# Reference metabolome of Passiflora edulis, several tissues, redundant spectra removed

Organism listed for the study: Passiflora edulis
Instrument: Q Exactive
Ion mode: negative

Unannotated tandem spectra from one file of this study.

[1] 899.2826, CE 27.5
BEGIN PEAKS
133.0283/5%
298.0490/5%
299.0558/2%
311.0565/3%
312.0637/4%
313.0715/4%
327.0504/3%
339.0508/7%
341.0666/2%
353.0667/2%
369.0611/22%
370.0645/2%
381.0616/3%
399.0720/24%
400.0733/3%
411.0714/3%
429.0816/4%
441.0827/4%
459.0934/8%
473.1105/3%
563.1403/100%
564.1436/14%
END PEAKS

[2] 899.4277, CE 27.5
BEGIN PEAKS
71.0125/65%
73.0282/16%
83.0125/10%
85.0282/29%
87.0076/4%
89.0231/15%
95.0126/5%
97.0283/5%
99.0075/7%
101.0232/40%
111.0442/5%
113.0233/21%
119.0338/7%
125.0233/8%
143.0344/4%
161.0447/17%
323.0977/5%
515.3012/7%
677.3539/24%
678.3585/4%
839.4065/100%
840.4102/23%
END PEAKS

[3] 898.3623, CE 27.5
BEGIN PEAKS
70.8960/4%
70.8992/7%
74.0237/6%
99.0189/4%
119.0490/13%
133.0647/5%
148.0753/4%
172.1087/10%
180.0654/8%
186.0553/4%
202.1221/4%
263.1401/11%
308.1613/9%
342.1833/6%
342.9017/4%
403.1954/16%
509.2737/8%
604.3155/4%
648.3028/73%
649.3047/13%
835.3680/100%
836.3707/26%
END PEAKS

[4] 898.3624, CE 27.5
BEGIN PEAKS
93.0333/10%
99.0185/10%
119.0490/42%
134.0602/16%
153.0655/7%
163.0390/15%
172.1085/9%
180.0660/62%
282.1129/22%
525.9971/7%
648.3036/100%
649.3066/14%
835.3671/66%
836.3640/11%
END PEAKS

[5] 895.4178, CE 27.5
BEGIN PEAKS
71.0125/100%
85.0281/7%
87.0074/7%
89.0231/17%
97.0282/8%
101.0230/15%
109.0647/16%
113.0234/10%
163.1117/9%
171.1017/8%
183.1380/6%
207.1022/43%
209.1178/12%
211.1332/71%
225.1125/26%
227.1280/7%
397.1349/28%
401.2334/7%
415.1456/8%
799.3777/10%
817.3892/24%
818.3892/11%
END PEAKS

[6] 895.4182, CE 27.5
BEGIN PEAKS
71.0125/100%
85.0282/6%
89.0230/19%
101.0231/15%
109.0646/14%
113.0230/11%
125.0234/8%
163.1120/10%
171.1015/8%
179.0551/7%
201.1123/7%
207.1019/38%
209.1171/13%
211.1333/82%
212.1372/7%
225.1124/26%
227.1277/9%
397.1336/28%
415.1483/10%
799.3774/15%
817.3836/22%
818.3875/9%
END PEAKS

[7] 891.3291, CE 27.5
BEGIN PEAKS
133.0284/9%
163.0391/2%
175.0392/2%
284.0327/8%
285.0401/6%
297.0404/12%
298.0477/8%
299.0559/16%
327.0508/76%
328.0544/6%
339.0513/2%
357.0615/15%
431.0980/100%
432.1015/11%
END PEAKS

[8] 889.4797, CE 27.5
BEGIN PEAKS
71.0125/19%
85.0283/3%
87.0074/5%
89.0231/12%
97.0281/3%
101.0232/13%
113.0234/7%
119.0340/3%
125.0235/7%
161.0444/4%
171.1017/100%
172.1053/4%
179.0549/3%
235.0826/5%
277.2170/55%
278.2201/5%
379.1239/14%
397.1346/42%
398.1381/3%
415.1433/7%
551.2306/3%
569.2409/4%
END PEAKS

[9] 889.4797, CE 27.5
BEGIN PEAKS
71.0125/21%
73.0281/4%
85.0282/4%
87.0076/6%
89.0232/15%
97.0284/3%
101.0231/14%
113.0234/7%
119.0337/3%
125.0231/8%
143.0337/3%
161.0445/3%
171.1017/100%
172.1060/4%
179.0551/4%
235.0820/6%
277.2171/66%
278.2208/5%
379.1247/15%
397.1348/48%
415.1449/10%
675.3577/4%
END PEAKS

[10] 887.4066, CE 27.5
BEGIN PEAKS
285.1858/3%
367.2121/100%
368.2155/11%
END PEAKS

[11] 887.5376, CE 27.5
BEGIN PEAKS
61.9869/4%
71.0125/5%
84.0204/12%
89.0231/3%
97.0282/7%
99.0442/3%
101.0231/4%
113.0232/3%
171.1018/47%
193.1224/2%
211.1337/3%
225.1489/3%
247.2066/2%
253.0925/17%
291.1966/31%
292.2008/3%
309.2069/72%
310.2110/6%
341.2330/100%
342.2363/9%
545.2962/45%
546.2985/7%
END PEAKS

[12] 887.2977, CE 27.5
BEGIN PEAKS
133.0285/13%
161.0234/4%
163.0025/5%
165.0181/2%
253.0505/3%
255.0296/2%
269.0453/3%
284.0327/4%
285.0403/13%
297.0402/34%
298.0468/7%
299.0560/22%
301.0352/2%
325.0351/25%
326.0388/3%
327.0508/34%
328.0539/3%
343.0456/100%
344.0487/8%
411.0720/5%
429.0823/30%
430.0860/3%
END PEAKS

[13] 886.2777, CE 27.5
BEGIN PEAKS
73.0281/3%
101.0232/2%
118.0651/100%
119.0687/5%
160.0759/12%
248.0561/6%
309.0763/3%
324.0998/2%
339.1237/7%
END PEAKS

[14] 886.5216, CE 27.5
BEGIN PEAKS
78.9577/59%
96.9684/7%
150.9793/2%
152.9949/100%
171.0055/4%
196.0374/2%
255.2326/26%
433.2357/34%
434.2386/3%
452.2781/20%
END PEAKS

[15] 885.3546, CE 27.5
BEGIN PEAKS
61.9870/12%
117.0334/12%
135.0438/7%
175.0233/7%
283.0602/10%
295.0609/10%
297.0763/38%
311.0558/10%
323.0572/8%
325.0712/19%
337.0703/8%
353.0666/90%
354.0710/9%
365.0661/11%
383.0771/53%
395.0752/7%
413.0880/10%
473.1086/100%
474.1094/10%
503.1201/12%
765.3112/14%
885.3526/54%
END PEAKS

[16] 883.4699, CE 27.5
BEGIN PEAKS
61.9871/24%
71.0126/75%
72.9919/5%
73.0283/24%
83.0126/16%
85.0282/42%
87.0077/5%
89.0232/12%
95.0127/7%
96.9588/7%
99.0078/8%
101.0232/47%
111.0076/5%
113.0232/33%
161.0451/9%
473.3618/7%
779.4590/100%
780.4618/28%
797.4688/47%
798.4767/10%
839.4802/46%
840.4831/10%
END PEAKS

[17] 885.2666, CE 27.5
BEGIN PEAKS
71.0125/7%
83.0125/14%
85.0282/100%
101.0232/5%
111.0076/41%
115.0752/13%
129.0182/59%
133.0281/4%
161.0444/4%
187.0241/6%
205.0346/48%
223.0451/5%
298.0477/4%
312.0633/6%
313.0711/5%
321.1188/76%
339.0500/4%
369.0611/22%
399.0718/22%
459.0930/6%
563.1401/59%
564.1436/10%
END PEAKS

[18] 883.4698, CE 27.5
BEGIN PEAKS
61.9869/8%
71.0125/82%
73.0281/21%
83.0125/15%
85.0282/45%
87.0072/7%
89.0232/17%
95.0125/8%
99.0075/10%
101.0232/47%
111.0075/9%
113.0233/32%
119.0339/5%
159.0292/5%
161.0445/7%
473.3626/6%
779.4580/100%
780.4653/18%
797.4695/87%
798.4733/18%
839.4793/61%
840.4843/14%
END PEAKS

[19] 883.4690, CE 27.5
BEGIN PEAKS
61.9870/12%
71.0125/21%
83.0125/8%
85.0283/4%
87.0074/34%
99.0077/6%
111.0075/9%
115.0025/61%
139.0027/10%
157.0132/11%
175.0239/100%
207.1021/8%
225.1129/15%
241.1443/5%
243.1228/4%
277.2171/29%
623.2560/4%
765.4434/8%
779.4534/7%
783.4556/4%
821.4672/6%
883.4650/15%
END PEAKS

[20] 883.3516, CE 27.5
BEGIN PEAKS
99.0189/10%
119.0488/8%
141.0659/4%
149.0232/4%
163.0266/68%
166.0502/7%
172.1074/5%
190.0499/4%
192.0289/7%
192.0656/4%
208.0609/22%
234.0403/100%
235.0433/4%
263.1400/11%
286.0587/5%
342.1813/4%
403.1945/8%
579.2462/6%
648.3034/44%
649.3058/7%
674.2825/6%
883.3506/49%
END PEAKS

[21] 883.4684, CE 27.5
BEGIN PEAKS
61.9869/5%
71.0125/19%
83.0125/7%
85.0283/3%
87.0074/32%
99.0073/5%
111.0076/7%
115.0025/58%
139.0025/8%
157.0132/11%
175.0239/100%
176.0270/3%
207.1017/5%
225.1128/8%
241.1435/4%
261.1497/3%
277.2170/24%
765.4419/6%
779.4611/7%
803.4557/3%
821.4658/5%
883.4656/10%
END PEAKS

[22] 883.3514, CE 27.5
BEGIN PEAKS
99.0188/30%
109.0283/6%
110.0236/23%
119.0490/13%
141.0660/9%
147.0319/7%
149.0473/14%
150.0551/26%
174.0549/6%
176.1071/8%
192.0658/84%
202.1229/8%
263.1398/78%
303.0984/7%
329.0766/7%
334.1408/7%
579.2456/100%
580.2491/12%
672.2664/7%
690.2775/49%
691.2807/9%
883.3519/23%
END PEAKS

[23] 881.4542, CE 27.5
BEGIN PEAKS
61.9870/39%
71.0126/85%
72.9918/12%
73.0282/17%
83.0125/15%
85.0282/42%
87.0076/13%
89.0232/37%
95.0128/10%
101.0232/43%
111.0076/76%
113.0232/39%
115.0024/8%
119.0337/11%
173.0085/12%
175.0246/13%
777.4423/100%
778.4459/22%
795.4529/98%
796.4534/18%
837.4647/62%
838.4711/17%
END PEAKS

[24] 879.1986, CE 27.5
BEGIN PEAKS
133.0283/9%
149.0231/7%
177.0185/3%
284.0333/4%
285.0411/7%
297.0396/12%
298.0480/9%
299.0544/4%
301.0352/3%
313.0350/7%
314.0430/4%
327.0511/31%
328.0536/3%
339.0507/3%
343.0457/28%
357.0619/20%
373.0566/21%
429.0815/4%
431.0979/68%
432.1012/7%
447.0927/100%
448.0963/13%
END PEAKS

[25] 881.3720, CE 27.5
BEGIN PEAKS
73.0394/4%
74.0234/8%
99.0189/15%
115.0864/5%
119.0492/21%
133.0647/7%
141.0660/6%
147.0314/6%
148.0761/4%
172.1082/13%
200.1080/5%
202.1229/8%
217.0375/6%
247.1448/4%
263.1398/19%
308.1618/10%
342.1803/5%
403.1891/9%
403.2370/7%
648.3032/100%
649.3087/19%
881.3726/68%
END PEAKS

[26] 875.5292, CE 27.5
BEGIN PEAKS
78.9577/75%
96.9684/6%
152.9948/100%
171.0051/2%
433.2358/61%
434.2393/6%
END PEAKS

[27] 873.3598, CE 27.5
BEGIN PEAKS
93.0336/11%
99.0191/15%
119.0493/37%
131.0362/9%
134.0598/10%
153.0663/15%
162.0553/5%
163.0391/9%
172.1077/6%
180.0658/38%
188.0711/4%
193.0978/4%
200.1078/4%
244.0975/11%
263.1398/5%
282.1150/13%
299.1395/6%
403.1910/4%
601.2297/4%
648.3041/8%
837.3820/100%
838.3870/21%
END PEAKS

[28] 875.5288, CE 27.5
BEGIN PEAKS
78.9577/71%
96.9684/6%
152.9949/100%
171.0057/3%
433.2357/55%
434.2396/4%
END PEAKS

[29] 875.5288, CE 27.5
BEGIN PEAKS
78.9578/61%
96.9684/7%
152.9949/100%
171.0055/4%
433.2358/40%
434.2388/4%
END PEAKS

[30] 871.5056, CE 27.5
BEGIN PEAKS
71.0124/4%
83.0491/3%
125.0961/4%
127.0755/9%
153.0911/7%
163.1122/4%
165.1278/3%
171.1016/8%
185.1176/12%
197.1175/12%
209.1177/50%
210.1208/3%
238.1204/4%
245.1902/3%
253.0918/3%
289.1808/8%
291.1965/11%
307.1913/87%
308.1955/6%
309.2071/12%
325.2018/100%
326.2050/7%
END PEAKS
